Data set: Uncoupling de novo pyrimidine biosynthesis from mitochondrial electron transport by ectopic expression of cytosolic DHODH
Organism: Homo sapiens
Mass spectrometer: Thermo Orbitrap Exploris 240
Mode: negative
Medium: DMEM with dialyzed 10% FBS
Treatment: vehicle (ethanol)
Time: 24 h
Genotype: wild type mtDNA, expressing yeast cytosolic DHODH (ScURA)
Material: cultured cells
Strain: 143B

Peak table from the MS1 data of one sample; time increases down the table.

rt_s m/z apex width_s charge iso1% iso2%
197 162.982 1.7e5 8 - - -
198 169.098 2.2e5 27 - - -
198 197.045 1.5e5 12 - - -
199 164.072 1.1e6 12 - - -
200 182.054 1.6e5 9 - - -
200 122.968 1.4e5 7 - - -
201 241.217 2.4e5 35 - - -
201 112.986 7.1e5 115 - - -
201 311.169 2.3e5 18 - - -
201 237.134 1.9e5 13 - - -
202 60.995 7.2e5 9 - - -
202 96.009 1.4e5 7 - - -
203 60.986 7.0e5 7 - - -
203 190.010 2.6e5 15 - - -
203 235.121 2.3e5 27 - - -
205 121.029 2.0e5 8 - - -
205 143.071 1.7e5 10 - - -
206 226.862 5.0e5 9 - - -
207 101.024 4.0e5 14 - - -
208 71.014 2.4e5 60 - - -
208 162.982 1.2e5 9 - - -
209 91.029 3.2e5 22 - - -
209 168.050 1.8e5 8 - - -
209 185.118 1.7e5 13 - - -
210 184.961 2.2e5 34 - - -
210 299.026 1.4e5 6 - - -
212 481.193 2.2e5 6 - - -
212 265.044 2.2e5 13 - - -
212 167.058 1.6e5 17 - - -
212 171.066 1.3e5 5 - - -
213 235.072 2.4e5 11 - - -
214 339.050 4.9e5 10 - - -
214 315.096 3.8e5 12 - - -
214 351.132 2.2e5 8 - - -
214 204.064 2.2e5 9 - - -
214 244.065 1.6e5 12 - - -
215 279.039 2.8e5 7 - - -
216 408.141 8.2e5 8 - - -
216 394.086 2.2e5 13 - - -
216 337.078 2.2e5 7 - - -
